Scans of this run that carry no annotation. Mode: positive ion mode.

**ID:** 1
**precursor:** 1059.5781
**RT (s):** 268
Mass	RA
1059.5778	100
1044.5597	12
1043.5549	42
1042.5540	78
1041.5665	29
1026.5304	26
1025.5305	49
1024.5464	24
1023.5591	18
1007.5198	11
782.4693	11
314.1253	10
278.1013	11
227.0854	15

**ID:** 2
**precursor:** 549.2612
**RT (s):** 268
Mass	RA
549.2614	100
547.3558	16
546.3427	5
541.2537	8
540.7546	14
540.2571	17
535.7682	5
535.2632	7
531.7514	5
527.7487	8
527.2458	13
518.7422	4
386.2127	7
368.2017	4

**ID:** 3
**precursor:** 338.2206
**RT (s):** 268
Mass	RA
338.2192	65
336.2056	100

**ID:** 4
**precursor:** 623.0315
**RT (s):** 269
Mass	RA
623.0314	99
558.0164	31
541.0059	9
540.0038	100
477.9857	36
475.9898	20
457.9791	6
455.9822	18
415.9662	13
413.9701	14
393.9635	23
351.9507	7
331.9444	11
289.9310	7

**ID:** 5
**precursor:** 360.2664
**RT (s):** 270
Mass	RA
278.2352	13
265.2009	15
240.2245	30
239.2205	100
149.1090	12
135.0909	16
133.0747	14
123.0886	18
109.0710	32
97.0701	17
97.0335	19
95.0540	53
83.0517	15
81.0359	26

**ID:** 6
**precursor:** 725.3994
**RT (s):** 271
Mass	RA
725.3995	33
540.7680	20
389.1765	20
371.2531	18
370.2512	78
342.2523	33
240.2163	30
231.0802	20
226.1012	100
198.1042	19
136.0499	82
115.0580	86
102.0248	31
86.0635	18

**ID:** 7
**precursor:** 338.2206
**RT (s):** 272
Mass	RA
338.2205	100
336.2063	98
326.1900	11
323.1868	10
320.2067	10
314.1878	13
288.1702	13
279.1736	8
263.1847	19
125.0326	7
124.9790	6
107.0584	6
97.9902	6
97.0339	13

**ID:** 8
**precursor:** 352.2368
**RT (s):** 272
Mass	RA
334.1885	13
310.0864	6
156.0209	8
155.0191	100
137.9906	12

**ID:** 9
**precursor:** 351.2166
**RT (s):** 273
Mass	RA
351.2161	61
342.2056	10
341.2003	18
334.1880	15
324.1941	6
323.1883	9
314.1887	4
288.1713	6
156.0216	5
155.0190	100
137.9907	14

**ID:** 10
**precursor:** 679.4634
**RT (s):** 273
Mass	RA
352.2209	22
351.2164	100
341.2018	4
334.1893	7
155.0192	11

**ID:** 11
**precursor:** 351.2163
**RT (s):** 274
Mass	RA
351.2159	56
342.2051	10
341.2016	16
334.1886	14
324.1942	6
323.1894	10
288.1721	5
156.0232	5
155.0190	100
137.9909	10

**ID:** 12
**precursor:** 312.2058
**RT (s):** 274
Mass	RA
215.2023	12
214.1986	100
149.1083	6
135.0905	8
123.0893	12
121.0731	7
109.0719	22
98.9770	16
97.9922	8
97.0698	8
95.0541	26
88.0069	15
83.0521	7
81.0362	14

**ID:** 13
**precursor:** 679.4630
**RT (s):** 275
Mass	RA
352.2200	22
351.2165	100
341.2020	4
334.1893	9
155.0193	12

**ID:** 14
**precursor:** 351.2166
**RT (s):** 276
Mass	RA
351.2160	52
342.2063	10
341.2014	16
334.1892	13
324.1928	5
323.1905	10
288.1732	6
155.0188	100
137.9904	9

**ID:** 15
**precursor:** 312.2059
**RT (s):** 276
Mass	RA
215.2023	19
214.1988	100
123.0894	17
121.0721	7
109.0714	22
98.9766	22
97.9930	16
97.0712	11
95.0539	24
88.0448	7
88.0063	24
83.0525	15
81.0355	17
69.0342	7

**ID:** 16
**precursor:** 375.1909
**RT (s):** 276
Mass	RA
375.1910	99
360.1888	6
359.1911	28
358.1876	100
344.1665	17
343.1634	64
319.1253	12
302.1208	6
211.0606	21
195.0648	5
179.0313	8
154.9921	4

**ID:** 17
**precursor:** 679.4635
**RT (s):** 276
Mass	RA
352.2222	24
351.2166	100
350.2222	16
341.2041	6
334.1890	9
155.0192	12

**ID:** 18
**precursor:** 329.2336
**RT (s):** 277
Mass	RA
281.1342	35
214.1987	81
214.0507	17
186.0538	59
185.0502	58
168.0414	36
167.0378	37
133.0346	100
116.0058	36
109.0720	24
95.0542	29
88.0068	26
87.0228	49
73.9886	16

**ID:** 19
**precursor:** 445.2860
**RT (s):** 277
Mass	RA
214.1251	14
187.1320	14
186.1285	100
72.0453	15

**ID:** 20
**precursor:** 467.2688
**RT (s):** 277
Mass	RA
467.2688	66
355.1833	23
354.1804	100
254.1217	26

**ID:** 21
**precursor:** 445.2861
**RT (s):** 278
Mass	RA
214.1253	12
187.1320	12
186.1285	100
72.0452	22

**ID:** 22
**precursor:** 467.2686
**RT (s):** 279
Mass	RA
467.2683	59
355.1829	21
354.1799	100
299.2456	9
255.1244	6
254.1219	28
155.0452	4

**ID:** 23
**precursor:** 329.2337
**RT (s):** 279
Mass	RA
281.1345	64
214.1984	34
214.0513	29
213.0477	23
186.0537	100
185.0506	95
168.0415	47
167.0383	48
133.0348	53
121.0735	15
109.0713	20
95.0542	17
87.0227	14
81.0358	16

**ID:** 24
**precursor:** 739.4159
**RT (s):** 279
Mass	RA
739.4175	29
644.0117	46
555.2866	23
554.7854	29
389.1722	22
370.2516	52
342.2541	22
240.2161	18
231.0808	22
226.1013	100
198.1030	25
136.0495	45
115.0580	56
102.0240	32

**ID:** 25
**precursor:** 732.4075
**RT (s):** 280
Mass	RA
732.4056	47
723.8979	19
541.2703	20
540.7692	30
385.2690	19
384.2670	67
356.2709	35
254.2340	40
249.1438	18
231.0809	20
226.1014	100
136.0497	78
115.0580	81
102.0243	39

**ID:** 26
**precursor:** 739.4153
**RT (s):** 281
Mass	RA
739.4131	29
644.0092	57
554.7828	25
551.7590	39
543.2474	23
384.2676	30
370.2497	28
356.2716	23
254.2319	31
226.1017	100
198.1039	23
136.0503	40
115.0577	94
102.0245	62

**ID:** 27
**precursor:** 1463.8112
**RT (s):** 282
Mass	RA
1463.8105	100
1446.8015	1
1445.8025	1
1081.5433	1
1080.5424	1
968.4536	1
967.4737	2
966.4653	4
952.4538	1
751.8893	1
751.3852	1
663.3573	1
485.2988	1

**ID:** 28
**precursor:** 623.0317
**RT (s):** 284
Mass	RA
623.0309	95
558.0143	34
541.0068	11
540.0034	100
477.9850	38
475.9897	23
457.9786	6
455.9821	18
415.9653	14
413.9716	13
393.9638	21
351.9494	9
331.9438	13
289.9308	6

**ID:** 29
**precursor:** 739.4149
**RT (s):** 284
Mass	RA
739.4126	25
644.0102	51
548.2800	21
547.7745	21
389.1728	23
384.2668	44
356.2718	24
254.2323	19
231.0818	20
226.1013	100
198.1048	20
136.0499	57
115.0581	69
102.0242	33

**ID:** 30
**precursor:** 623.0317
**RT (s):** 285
Mass	RA
623.0323	100
558.0151	38
541.0062	11
540.0039	100
477.9850	37
475.9903	24
457.9788	8
455.9821	20
415.9666	15
413.9702	15
393.9636	24
351.9512	9
331.9441	12
289.9315	8

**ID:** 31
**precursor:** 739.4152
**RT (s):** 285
Mass	RA
739.4136	52
644.0103	35
547.7789	20
398.2833	33
384.2659	31
356.2720	17
254.2341	17
231.0809	19
226.1018	100
198.1049	20
136.0499	57
115.0578	61
102.0243	33
70.0300	17

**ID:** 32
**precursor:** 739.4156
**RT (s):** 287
Mass	RA
739.4144	53
730.9080	20
541.2703	18
540.7699	29
398.2829	59
389.1739	18
370.2869	30
268.2498	35
231.0814	18
226.1018	100
198.1045	26
136.0499	76
115.0579	76
102.0245	42

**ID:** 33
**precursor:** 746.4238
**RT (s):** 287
Mass	RA
746.4219	33
555.2842	28
554.7849	35
389.1755	19
385.2708	16
384.2669	52
356.2709	24
254.2341	26
231.0805	18
226.1018	100
198.1046	25
136.0498	34
115.0579	62
102.0247	33

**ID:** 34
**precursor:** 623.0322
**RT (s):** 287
Mass	RA
623.0318	100
558.0151	32
541.0071	10
540.0038	99
477.9856	37
475.9892	25
457.9776	6
455.9842	21
415.9666	11
413.9724	13
393.9630	22
351.9516	7
331.9437	11
289.9321	6

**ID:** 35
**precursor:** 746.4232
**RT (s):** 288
Mass	RA
746.4245	34
555.2860	23
554.7844	28
389.1750	21
385.2698	14
384.2664	44
356.2702	22
254.2333	26
231.0812	21
226.1018	100
198.1045	25
136.0498	33
115.0581	52
102.0244	28

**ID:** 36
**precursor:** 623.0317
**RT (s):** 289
Mass	RA
623.0319	98
558.0150	35
541.0062	11
540.0042	100
477.9858	38
475.9895	22
457.9799	7
455.9825	20
415.9671	14
413.9713	15
393.9630	22
351.9521	7
331.9440	11
289.9310	7

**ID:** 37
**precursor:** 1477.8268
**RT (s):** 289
Mass	RA
1477.8253	100
1464.8245	1
1081.5535	1
1080.5564	2
968.4749	1
967.4628	2
966.4604	4
766.3905	1
765.8985	1
758.8895	1
758.3846	1
750.9041	1
750.4077	1
155.0440	1

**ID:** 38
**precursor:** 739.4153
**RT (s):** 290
Mass	RA
739.4144	38
644.0110	45
541.2696	20
540.7700	30
399.2862	16
398.2831	58
370.2884	37
268.2499	39
226.1017	100
198.1040	25
136.0499	84
115.0579	73
102.0249	42
86.0632	16

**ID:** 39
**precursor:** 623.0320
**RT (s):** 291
Mass	RA
623.0312	91
558.0157	30
541.0051	10
540.0038	100
477.9854	38
475.9903	22
457.9792	7
455.9831	18
415.9663	10
413.9705	13
393.9638	23
351.9509	7
331.9442	12
289.9305	7

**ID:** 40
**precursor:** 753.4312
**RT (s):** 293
Mass	RA
753.4288	46
744.9220	14
555.2852	28
554.7861	42
398.2830	51
389.1745	17
370.2867	25
268.2498	27
231.0812	22
226.1015	100
198.1044	20
136.0499	31
115.0581	52
102.0247	26

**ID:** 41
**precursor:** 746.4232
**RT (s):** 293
Mass	RA
746.4246	28
548.2775	15
398.2818	28
389.1735	14
384.2655	17
370.2871	18
268.2504	15
231.0796	19
226.1017	100
198.1029	20
136.0495	44
115.0583	53
102.0246	28
86.0633	13

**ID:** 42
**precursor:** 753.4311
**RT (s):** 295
Mass	RA
753.4305	35
555.2866	27
554.7857	32
398.2831	49
389.1753	23
370.2867	24
268.2495	29
231.0814	20
226.1016	100
198.1046	26
136.0497	38
115.0580	51
102.0248	30
70.0296	16

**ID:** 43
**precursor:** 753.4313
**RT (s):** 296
Mass	RA
753.4293	31
555.2864	22
554.7838	34
399.2858	15
398.2815	42
389.1743	16
370.2866	21
268.2492	27
227.1032	15
226.1020	100
198.1043	25
136.0499	33
115.0580	48
102.0244	24

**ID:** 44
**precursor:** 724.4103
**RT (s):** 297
Mass	RA
724.4079	20
620.3054	19
540.7685	14
389.1719	16
369.2779	16
368.2706	35
247.0944	21
231.0793	21
226.1014	100
198.1007	20
136.0497	35
115.0580	78
102.0255	33
86.0630	18

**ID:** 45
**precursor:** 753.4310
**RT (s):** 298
Mass	RA
753.4340	26
739.4299	15
555.2835	19
554.7850	23
398.2824	48
389.1740	16
370.2862	21
268.2509	25
231.0810	18
226.1015	100
198.1054	22
136.0495	42
115.0582	61
102.0245	31

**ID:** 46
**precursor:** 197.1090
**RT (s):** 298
Mass	RA
197.1083	52
180.0800	6
169.1113	33
155.0511	14
154.0958	6
154.0491	100
153.0436	12
141.1149	7
137.0477	6
124.0852	56
100.0428	12
98.0294	49
72.0455	20
70.0293	26

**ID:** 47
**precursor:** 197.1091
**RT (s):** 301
Mass	RA
197.1099	44
180.0809	6
169.1121	32
155.0545	12
154.0502	100
153.0403	10
152.0842	7
141.1151	16
124.0848	48
111.9962	6
100.0451	5
98.0295	65
72.0451	13
70.0296	36

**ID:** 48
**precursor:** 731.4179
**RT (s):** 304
Mass	RA
644.0101	100
622.0327	15
541.2669	11
424.2045	19
407.1774	12
382.2904	22
302.1210	8
297.1412	9
231.0783	9
226.1033	38
136.0496	21
115.0577	39
102.0260	12
84.0116	8

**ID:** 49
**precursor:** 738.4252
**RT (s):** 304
Mass	RA
735.4846	8
645.0168	18
644.0091	100
555.2932	5
554.7862	6
368.2726	5
227.1036	5
226.1014	24
198.1032	6
136.0474	11
115.0585	16
115.0083	6
102.0253	8
84.0132	5

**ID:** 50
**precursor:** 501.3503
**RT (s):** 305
Mass	RA
475.2012	9
407.1736	8
370.2505	8
342.2565	19
327.2779	16
283.2483	33
241.2168	11
240.2167	49
223.1864	14
197.1074	18
132.0755	25
102.0246	100
86.0621	12
84.0114	33

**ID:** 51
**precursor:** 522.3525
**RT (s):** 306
Mass	RA
522.3520	12
504.3408	6
410.2431	19
258.0940	4
185.0553	6
184.0524	100
124.9713	5
104.0766	25
86.0637	5

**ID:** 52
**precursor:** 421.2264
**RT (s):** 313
Mass	RA
421.2273	100
419.1789	40
322.1355	18
321.1357	56
250.1291	14
232.1166	21
221.0374	24
211.1269	17
203.0200	14
167.0004	19
148.9886	52
146.9575	49
130.9753	71
98.9452	20

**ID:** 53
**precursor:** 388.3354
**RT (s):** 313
Mass	RA
388.3342	17
284.2537	15
283.2506	92
225.0263	4
148.9897	5
133.0775	6
132.0754	100
120.0519	5
114.0630	15
95.0532	5
88.0421	5

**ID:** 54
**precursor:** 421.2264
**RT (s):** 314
Mass	RA
421.2269	100
419.1755	47
393.9610	17
321.1332	73
233.1027	19
221.0376	39
211.1254	23
203.0264	14
167.0023	35
148.9856	31
146.9575	51
130.9748	94
112.9623	13
98.9445	20

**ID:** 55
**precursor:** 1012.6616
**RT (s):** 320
Mass	RA
686.4538	22
685.4524	70
654.4503	18
653.4483	39
572.3660	12
555.3793	38
554.3745	84
459.2766	16
442.2914	26
441.2878	100
329.2044	13
328.2014	74
227.1576	25
86.0639	10

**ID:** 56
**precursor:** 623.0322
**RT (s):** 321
Mass	RA
623.0314	90
558.0150	32
541.0061	10
540.0040	100
477.9850	34
475.9898	20
457.9773	6
455.9826	17
415.9660	12
413.9700	12
393.9631	22
351.9517	7
331.9446	11
322.2261	12

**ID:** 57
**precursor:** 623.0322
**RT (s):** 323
Mass	RA
623.0317	88
558.0143	33
541.0081	9
540.0040	100
477.9855	38
475.9908	21
457.9785	7
455.9820	18
415.9660	11
413.9704	14
393.9633	22
351.9515	7
331.9431	12
322.2250	8

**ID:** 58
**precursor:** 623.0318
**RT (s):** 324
Mass	RA
623.0314	99
558.0140	33
541.0078	8
540.0036	100
477.9853	33
475.9900	24
457.9775	6
455.9832	20
415.9659	15
413.9707	15
393.9644	22
351.9514	7
331.9442	11
322.2253	6

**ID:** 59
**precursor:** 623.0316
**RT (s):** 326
Mass	RA
623.0314	92
558.0145	33
541.0048	9
540.0036	100
477.9849	41
475.9893	23
457.9774	6
455.9823	18
415.9672	13
413.9699	11
393.9639	21
351.9504	8
331.9427	12
289.9307	6

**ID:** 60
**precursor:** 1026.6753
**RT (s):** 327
Mass	RA
686.4539	29
685.4504	68
668.4670	17
667.4639	38
572.3638	14
569.3956	23
568.3935	78
459.2762	14
456.3086	23
455.3067	100
441.2656	49
342.2180	54
328.1770	16
227.1590	22

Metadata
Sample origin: Bacillus sp.
MS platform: impact HD
Preparation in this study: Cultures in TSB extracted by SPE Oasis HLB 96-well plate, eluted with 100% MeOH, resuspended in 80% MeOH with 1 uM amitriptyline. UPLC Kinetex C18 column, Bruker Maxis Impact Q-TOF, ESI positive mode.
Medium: TSB
Setting: human skin isolate
Extract: SPE HLB, 100% MeOH elution
Material: culture extract of skin isolate
Dataset: Human Skin Microbiome Isolates
Tags: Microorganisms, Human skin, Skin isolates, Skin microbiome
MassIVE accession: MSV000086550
